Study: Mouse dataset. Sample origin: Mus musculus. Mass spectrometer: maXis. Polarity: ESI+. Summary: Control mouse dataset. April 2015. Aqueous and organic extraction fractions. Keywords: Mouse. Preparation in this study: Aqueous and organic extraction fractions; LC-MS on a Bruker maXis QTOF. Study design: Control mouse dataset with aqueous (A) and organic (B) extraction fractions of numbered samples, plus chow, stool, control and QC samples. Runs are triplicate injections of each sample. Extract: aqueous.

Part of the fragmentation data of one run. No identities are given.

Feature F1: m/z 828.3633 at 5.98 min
120.0803;1000
136.0746;239
175.1197;365
227.0633;291
235.1055;350
261.0535;247
346.1277;246
462.2690;417
554.2567;461
560.2606;247

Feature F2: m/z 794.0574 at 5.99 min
120.0787;375
136.0753;498
173.1294;995
201.1223;589
316.1473;406
337.2530;461
462.2639;1000
464.2707;344
500.2107;380
554.2437;469

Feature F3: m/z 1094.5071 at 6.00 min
228.1337;272
229.1536;1000
230.1571;172
344.1760;219
345.1856;128
462.2687;231
554.2543;129
560.2691;137
1091.5096;161
1092.5261;125

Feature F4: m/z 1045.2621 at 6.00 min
129.1019;535
229.0794;315
244.0931;717
246.1094;442
357.1411;1000
462.2656;746
480.2770;603
520.2843;392
538.2792;610
554.2432;671

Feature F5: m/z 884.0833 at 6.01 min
173.1255;451
199.0627;317
199.1087;375
201.1205;396
337.2520;336
462.2643;579
554.2421;667
586.3639;398
673.4034;1000
786.4675;417

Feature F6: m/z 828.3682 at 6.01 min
120.0794;1000
129.1017;410
175.1203;357
408.1227;327
462.2621;389
491.1584;382
502.2603;329
509.1732;495
554.2490;387
560.2618;588

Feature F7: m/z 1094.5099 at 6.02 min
228.1334;319
229.1521;1000
337.2528;281
344.1758;505
462.2654;213
536.2394;193
554.2332;192
560.2646;321
1091.5188;405
1092.5236;264

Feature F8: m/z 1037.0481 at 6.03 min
175.0887;385
337.2489;435
462.2665;1000
463.2696;544
464.2710;614
480.2781;500
498.2907;386
520.2680;451
538.2798;464
554.2485;830

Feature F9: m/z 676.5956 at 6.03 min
120.0784;362
129.1073;309
159.1137;682
167.0799;294
187.1068;1000
188.1101;307
213.1596;393
217.1350;379
536.2390;290
554.2523;303

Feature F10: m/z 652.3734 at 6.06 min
120.0807;181
129.1034;171
159.1128;116
173.1297;124
213.1606;113
263.1366;1000
264.1397;167
342.1700;106
357.2139;130
554.2435;235

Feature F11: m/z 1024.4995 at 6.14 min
436.2153;709
442.2764;349
454.2293;372
462.2655;395
535.2834;1000
553.2983;425
554.2469;481
571.3185;372
897.4492;328
973.4506;324

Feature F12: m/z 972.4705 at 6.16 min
120.0808;626
129.1016;802
136.0757;730
159.0761;427
234.1049;409
276.1675;503
329.1457;481
462.2635;417
603.3816;375
972.4714;1000

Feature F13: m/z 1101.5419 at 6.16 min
120.0804;290
129.1019;295
234.1095;287
972.2321;376
972.4778;994
972.7245;935
972.9739;1000
973.2218;488
973.4749;273
973.4864;251

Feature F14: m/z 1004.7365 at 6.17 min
120.0815;963
129.1031;939
155.0809;565
172.1069;513
200.1003;664
462.2608;1000
715.4053;534
1000.2438;620
1000.4943;931
1004.7350;673

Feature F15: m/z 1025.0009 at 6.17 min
182.0931;444
337.2596;483
436.2177;741
442.2741;558
462.2674;562
498.2780;427
535.2838;1000
538.2794;541
553.2967;535
554.2471;627

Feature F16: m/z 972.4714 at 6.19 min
120.0804;1000
129.1026;706
147.0772;635
159.0733;459
234.1067;487
329.1460;522
475.2847;568
488.2959;547
554.2542;551
972.4789;549

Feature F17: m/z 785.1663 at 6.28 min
110.0697;502
129.1013;318
136.0759;1000
183.1469;401
228.1339;746
237.1213;388
310.2080;398
326.1685;467
462.2718;314
554.2445;338

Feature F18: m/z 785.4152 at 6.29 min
110.0715;453
120.0812;346
129.1031;433
136.0749;1000
183.1485;379
211.1436;455
228.1340;673
326.1693;579
393.1791;369
462.2621;314

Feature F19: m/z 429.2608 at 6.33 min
115.0527;44
121.1011;39
177.0941;46
252.1056;44
265.0694;43
302.1179;41
353.2483;65
371.2554;40
427.2209;74
429.2610;1000

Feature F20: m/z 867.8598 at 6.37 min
129.1010;85
173.1283;1000
174.1292;160
201.1226;447
362.0994;177
452.1603;87
567.1901;114
680.2679;79
768.3066;76
827.3380;116

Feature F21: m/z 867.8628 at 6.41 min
104.0519;208
173.1284;1000
201.1232;653
219.0783;121
229.1271;94
362.1029;257
378.1284;92
567.1866;135
680.2662;193
827.3425;121

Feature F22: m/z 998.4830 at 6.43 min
120.0832;219
205.0982;227
404.2306;202
462.2764;240
464.2831;1000
465.2849;412
482.2905;234
530.2261;346
554.2483;194
998.4725;192

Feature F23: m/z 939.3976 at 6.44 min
129.1006;332
136.0741;289
173.1291;1000
201.1229;511
429.2696;264
464.2780;326
475.1654;281
562.2189;283
709.2706;352
839.3297;311

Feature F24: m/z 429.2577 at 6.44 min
105.0728;404
121.0989;352
187.1444;477
199.1398;342
220.1499;357
294.0467;378
309.1076;342
357.7545;378
388.7307;409
429.2601;1000

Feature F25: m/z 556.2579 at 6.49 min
439.3103;89
457.3325;103
475.3382;107
476.3573;93
520.2266;93
536.2331;103
538.2483;608
539.2557;193
554.2451;1000
556.2576;351

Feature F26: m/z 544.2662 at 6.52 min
508.2503;72
520.2272;50
526.2541;127
527.2524;71
538.2476;180
539.2509;50
540.2448;54
541.2438;63
542.2465;66
544.2672;1000

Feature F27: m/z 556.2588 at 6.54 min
457.3241;124
475.3353;149
518.2054;218
519.2159;116
536.2294;175
538.2509;485
539.2498;157
540.2505;89
554.2448;1000
556.2540;183

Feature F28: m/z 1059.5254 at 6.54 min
120.0798;153
129.1012;174
406.2338;177
464.2762;468
465.2783;190
482.2878;166
540.3347;160
545.2783;171
560.2571;209
1059.5232;1000

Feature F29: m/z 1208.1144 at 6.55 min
129.1080;412
159.0923;473
227.0998;424
339.2673;461
464.2816;1000
465.2725;453
544.2746;753
545.2736;593
619.3005;568
1208.1183;720

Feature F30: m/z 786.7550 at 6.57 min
120.0810;586
183.1503;410
229.1191;376
277.1177;416
325.1845;372
392.1892;366
456.2793;347
464.2824;1000
482.2738;627
678.8401;504
